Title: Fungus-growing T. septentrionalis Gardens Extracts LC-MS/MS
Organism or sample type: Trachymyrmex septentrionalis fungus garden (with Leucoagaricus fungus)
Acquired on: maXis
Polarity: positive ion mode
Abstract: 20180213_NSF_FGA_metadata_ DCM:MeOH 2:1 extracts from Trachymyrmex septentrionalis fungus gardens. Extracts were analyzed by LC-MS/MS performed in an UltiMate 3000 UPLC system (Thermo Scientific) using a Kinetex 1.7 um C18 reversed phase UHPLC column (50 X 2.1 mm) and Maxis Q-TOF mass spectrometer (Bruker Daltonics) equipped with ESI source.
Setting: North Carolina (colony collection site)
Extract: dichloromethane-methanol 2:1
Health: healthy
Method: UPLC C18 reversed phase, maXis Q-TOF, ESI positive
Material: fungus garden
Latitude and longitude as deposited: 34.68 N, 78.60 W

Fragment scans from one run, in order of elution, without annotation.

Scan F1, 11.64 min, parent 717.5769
+++ (33-100%): 293.208
++ (8-33%): 113.000,203.186,293.163,294.213,295.221,307.150,455.034,461.197,462.219,679.534,701.613,715.502,715.566

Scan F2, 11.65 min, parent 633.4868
+++ (33-100%): 225.113
++ (8-33%): 116.973,133.974,195.096,227.123,245.225,337.249,351.250,487.307,493.970,567.235,615.604,631.301,631.572

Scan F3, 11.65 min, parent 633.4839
+++ (33-100%): 225.109,633.486
++ (8-33%): 226.119
+ (0-8%): 119.956,243.115,266.196,299.290,305.050,323.172,526.043,576.529,630.000,630.694,631.591

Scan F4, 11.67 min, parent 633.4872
+++ (33-100%): 225.114
++ (8-33%): 226.116
+ (0-8%): 137.134,210.136,231.222,567.967,597.274,631.417,631.517

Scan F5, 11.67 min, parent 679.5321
+++ (33-100%): 209.116,241.145,407.372,679.531
++ (8-33%): 123.121,153.134,242.145,285.085,425.243,505.015,573.293,635.425,676.560,677.555

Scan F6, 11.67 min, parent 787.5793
+++ (33-100%): 717.590,719.590,722.630
++ (8-33%): 420.265,718.609,720.582,721.599,723.632,739.392,739.420,773.604,785.499,785.560,785.637

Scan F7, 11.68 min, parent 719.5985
+++ (33-100%): 295.221,717.584,719.596
++ (8-33%): 241.142,293.218,296.230,437.206,438.205,461.206,464.349,633.483,679.525,717.435,717.533

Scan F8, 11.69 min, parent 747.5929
+++ (33-100%): 709.382
++ (8-33%): 192.192,353.227,710.377,715.551,715.602,716.581,717.558,718.588,743.594,745.204,745.503,745.548,745.602

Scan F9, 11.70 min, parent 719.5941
+++ (33-100%): 295.225,719.585
++ (8-33%): 296.220,461.202,679.517,717.452,717.562,717.612
+ (0-8%): 159.121,289.198,293.204,461.143,679.562,717.417

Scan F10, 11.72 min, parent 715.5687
+++ (33-100%): 293.206,461.209
++ (8-33%): 163.146,237.143,239.121,295.231,306.170,307.176,307.194,309.201,445.412,576.564,585.411,651.959

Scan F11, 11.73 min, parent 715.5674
+++ (33-100%): 293.213,715.567
++ (8-33%): 174.994,175.158,200.079,294.208,333.252,377.210,398.355,437.191,459.343,461.186,577.359,713.393

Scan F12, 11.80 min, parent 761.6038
+++ (33-100%): 300.066,319.226,743.585,759.584,761.599
++ (8-33%): 149.047,239.091,295.224,353.221,360.024,717.577,719.586,720.612,758.558

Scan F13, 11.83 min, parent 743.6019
+++ (33-100%): 743.597
++ (8-33%): 164.007,171.028,319.232,321.251,333.190,335.217,337.227,347.226,395.329,407.375,700.532,740.464,741.577

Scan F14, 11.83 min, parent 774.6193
+++ (33-100%): 704.635,705.622,733.604
++ (8-33%): 149.045,201.163,337.244,351.250,365.228,483.381,732.552,733.564,735.599,771.537,772.583

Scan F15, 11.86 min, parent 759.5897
+++ (33-100%): 319.226,741.604
++ (8-33%): 164.010,184.072,256.113,320.222,321.246,353.223,408.365,447.357,622.477,742.546,742.579,742.612

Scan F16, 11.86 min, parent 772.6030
+++ (33-100%): 704.624,705.608
++ (8-33%): 202.178,258.093,293.209,309.248,335.205,353.258,453.200,513.454,706.621,730.540,733.613,770.474

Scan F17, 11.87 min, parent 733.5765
+++ (33-100%): 199.157,213.050,215.035,295.227,323.216,441.047,461.341,471.471,527.423,532.427,717.552,731.571
++ (8-33%): 171.112,461.285

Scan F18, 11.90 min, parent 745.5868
+++ (33-100%): 301.208,307.183,743.583,745.592
++ (8-33%): 151.074,152.106,183.096,307.237,321.243,335.208,337.231,474.315,604.554,703.594

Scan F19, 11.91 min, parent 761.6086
+++ (33-100%): 319.223,321.241,743.592,744.603,759.610,761.603
++ (8-33%): 183.066,184.065,223.067,320.240,719.450,741.568,741.599,742.586

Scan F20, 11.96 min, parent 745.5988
+++ (33-100%): 301.198,321.234,322.241,333.211,423.343,715.555,741.564,743.581
++ (8-33%): 185.981,307.231,325.258,335.212,699.408,701.442

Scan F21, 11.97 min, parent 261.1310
+++ (33-100%): 261.134
++ (8-33%): 161.100,189.093,192.881,230.883
+ (0-8%): 122.979,201.141,230.864,232.860

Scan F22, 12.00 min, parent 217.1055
+++ (33-100%): 217.106
++ (8-33%): 136.102,158.100,188.089
+ (0-8%): 215.155

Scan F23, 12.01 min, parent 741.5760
+++ (33-100%): 335.233,375.364,393.342,423.357,481.339,498.253,500.980,601.527,607.076,661.029,711.560,719.583,737.671,739.643

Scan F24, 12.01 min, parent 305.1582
+++ (33-100%): 305.157
++ (8-33%): 118.974,203.085
+ (0-8%): 206.077,221.124,237.063,251.923,275.935

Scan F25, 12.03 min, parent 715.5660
+++ (33-100%): 459.318,715.562
++ (8-33%): 460.318
+ (0-8%): 189.151,228.160,271.167,293.214,379.181,437.187,459.437,461.199,477.369,659.418,713.538

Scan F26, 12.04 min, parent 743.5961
+++ (33-100%): 319.226,741.546,741.589,743.604
++ (8-33%): 181.108,195.005,321.219,337.229,399.317,459.207,464.372,740.107,740.215,741.432

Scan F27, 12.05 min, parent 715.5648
+++ (33-100%): 459.321,715.557
++ (8-33%): 460.335,461.187
+ (0-8%): 98.986,271.171,279.229,308.221,379.198,459.423,461.320,573.480,575.717,713.670

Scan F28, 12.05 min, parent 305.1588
+++ (33-100%): 305.160
++ (8-33%): 159.097,303.150
+ (0-8%): 188.142,286.111

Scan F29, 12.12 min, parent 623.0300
+++ (33-100%): 540.005,623.035
++ (8-33%): 331.949,333.942,393.972,413.979,415.976,455.989,475.990,477.992,478.959,557.997,559.015,621.418

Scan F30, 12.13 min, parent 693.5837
+++ (33-100%): 437.345
++ (8-33%): 438.343,439.345,575.503,597.495
+ (0-8%): 201.163,439.379,576.519,598.476,691.466

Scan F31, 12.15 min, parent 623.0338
+++ (33-100%): 455.991,540.009,623.031
++ (8-33%): 331.956,393.977,411.979,413.979,415.978,475.998,477.992,541.006,558.018
+ (0-8%): 351.960,353.961

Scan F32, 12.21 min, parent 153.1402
+++ (33-100%): 153.138
++ (8-33%): 109.072,111.093,123.055,136.092
+ (0-8%): 96.083,97.084,110.082,112.086,114.089

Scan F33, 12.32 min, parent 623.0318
+++ (33-100%): 477.994,540.009,623.035
++ (8-33%): 290.924,331.952,351.958,393.972,413.977,415.974,455.956,455.988,475.994,541.011,558.020

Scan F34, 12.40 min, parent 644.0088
+++ (33-100%): 644.015
++ (8-33%): 220.171,230.892,298.888,315.845,413.503,450.739,469.107,493.779,513.746,514.678,517.790,519.530,638.641

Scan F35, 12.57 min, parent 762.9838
+++ (33-100%): 602.021,677.964,695.975,721.954
++ (8-33%): 230.889,248.905,477.985,603.024,675.954,678.958,696.968,701.930,722.973,739.976

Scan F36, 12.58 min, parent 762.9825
+++ (33-100%): 539.992,602.032,677.970,695.967,696.009,721.931,721.972
++ (8-33%): 204.881,434.695,537.957,675.959,678.970,722.978,739.967

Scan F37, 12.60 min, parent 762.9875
+++ (33-100%): 677.960,695.974,721.947
++ (8-33%): 290.923,502.019,540.012,602.016,602.061,622.022,678.979,705.991,722.965,739.977
+ (0-8%): 456.972

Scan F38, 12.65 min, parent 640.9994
+++ (33-100%): 602.018,622.022,641.000
++ (8-33%): 170.932,229.065,236.838,275.910,479.000,501.708,515.189,539.756,547.130,601.950,604.025

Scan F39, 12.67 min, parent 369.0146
+++ (33-100%): 100.978,138.993,158.946,247.937,264.855,269.980,271.926,275.020,276.965,285.887,290.974,295.785,297.989,300.985

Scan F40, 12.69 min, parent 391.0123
+++ (33-100%): 132.967,149.028,160.013,280.978,300.989,305.047,311.167,318.003
++ (8-33%): 270.966,290.982,298.990,308.985,318.995,320.824

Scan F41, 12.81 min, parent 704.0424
+++ (33-100%): 644.009
++ (8-33%): 171.113,251.942,278.879,303.953,356.811,357.212,362.394,503.740,514.738,521.587,602.041,623.017,645.016

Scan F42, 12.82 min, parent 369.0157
+++ (33-100%): 138.986,212.863,247.901,248.903,260.910,268.937,279.989,288.979,293.203,294.943,303.881,319.988,326.891,353.797

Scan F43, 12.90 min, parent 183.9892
+++ (33-100%): 97.971,113.964
++ (8-33%): 98.017,114.968,116.973,118.945,131.975,141.960,162.005
+ (0-8%): 144.068

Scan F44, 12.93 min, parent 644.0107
+++ (33-100%): 602.012,644.010
++ (8-33%): 229.922,308.984,332.942,373.971,410.842,416.914,461.772,496.957,519.992,538.003,602.043,619.980

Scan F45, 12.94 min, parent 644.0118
+++ (33-100%): 644.020
++ (8-33%): 228.015,268.962,304.283,364.032,417.958,489.195,518.006,540.013,601.994,602.041,603.023,638.947,640.968

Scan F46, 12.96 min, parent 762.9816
+++ (33-100%): 677.965,695.971,721.957,739.953
++ (8-33%): 564.686,602.019,678.017,679.945,696.007,696.991,705.922,706.019,719.950,722.955

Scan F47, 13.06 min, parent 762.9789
+++ (33-100%): 677.969,721.957
++ (8-33%): 477.989,540.012,602.045,622.023,622.066,623.053,670.613,678.971,693.962,695.972,719.958,739.959

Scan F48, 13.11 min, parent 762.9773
+++ (33-100%): 602.026,677.965,695.980,721.972
++ (8-33%): 477.980,540.009,564.042,622.024,622.070,637.953,678.970,693.985,739.965,740.015

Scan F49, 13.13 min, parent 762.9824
+++ (33-100%): 602.093,677.958,695.986,721.942,721.988
++ (8-33%): 171.010,498.002,602.044,622.060,644.733,697.989,722.930,723.934,740.000

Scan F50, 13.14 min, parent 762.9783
+++ (33-100%): 539.981,602.015,677.949,739.976
++ (8-33%): 540.040,602.999,675.955,678.947,679.000,695.963,696.974,721.954,721.999,740.938

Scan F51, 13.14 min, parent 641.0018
+++ (33-100%): 602.032
++ (8-33%): 243.945,303.857,341.897,348.996,373.966,517.965,562.055,584.709,601.956,603.040,604.030,619.905,641.001

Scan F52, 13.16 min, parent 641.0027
+++ (33-100%): 602.035
++ (8-33%): 270.801,295.210,330.990,438.869,500.779,504.737,538.013,541.984,582.015,601.958,603.004,638.013,641.008

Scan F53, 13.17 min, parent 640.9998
+++ (33-100%): 602.027
++ (8-33%): 267.107,339.004,373.980,374.284,416.954,422.924,436.001,459.884,540.004,601.568,602.996,609.079,640.994

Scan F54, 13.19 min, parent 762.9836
+++ (33-100%): 540.008,677.966,695.982,721.954,739.966
++ (8-33%): 503.004,564.025,582.034,602.019,675.969,678.980,719.966,722.957,723.942

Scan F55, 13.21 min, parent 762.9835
+++ (33-100%): 602.016,677.972,695.969,721.959
++ (8-33%): 204.978,540.006,622.023,644.013,658.002,678.973,705.980,711.955,722.947,739.978

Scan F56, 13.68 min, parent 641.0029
+++ (33-100%): 602.019
++ (8-33%): 294.859,474.738,478.015,502.157,517.748,519.990,535.155,536.155,537.994,540.010,578.370,602.145,603.025

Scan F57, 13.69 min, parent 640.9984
+++ (33-100%): 602.035
++ (8-33%): 226.909,331.982,388.911,389.991,470.824,503.240,522.031,536.133,539.979,540.734,582.040,583.025,622.028

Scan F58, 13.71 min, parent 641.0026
+++ (33-100%): 330.947,602.033
++ (8-33%): 365.922,407.958,433.830,453.207,455.004,478.848,511.073,603.022,621.947,631.500,638.988,641.011

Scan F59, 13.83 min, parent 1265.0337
+++ (33-100%): 644.011
++ (8-33%): 582.711,600.628,621.968,624.720,645.018,752.797,875.615,1121.353
+ (0-8%): 622.005,643.878,814.568,1066.451,1096.734

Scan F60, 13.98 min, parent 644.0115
+++ (33-100%): 602.029
++ (8-33%): 223.017,227.979,270.983,332.939,371.056,458.142,518.019,532.862,582.011,602.082,603.006,606.399,641.009

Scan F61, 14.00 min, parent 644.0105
+++ (33-100%): 602.028
++ (8-33%): 229.906,292.000,311.991,373.974,438.972,455.935,521.973,540.008,540.047,582.011,588.411,603.047,639.965

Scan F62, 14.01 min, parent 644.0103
+++ (33-100%): 602.030,644.012
++ (8-33%): 247.122,306.872,326.929,337.102,415.982,455.980,470.161,476.395,521.016,558.047,603.036,640.005
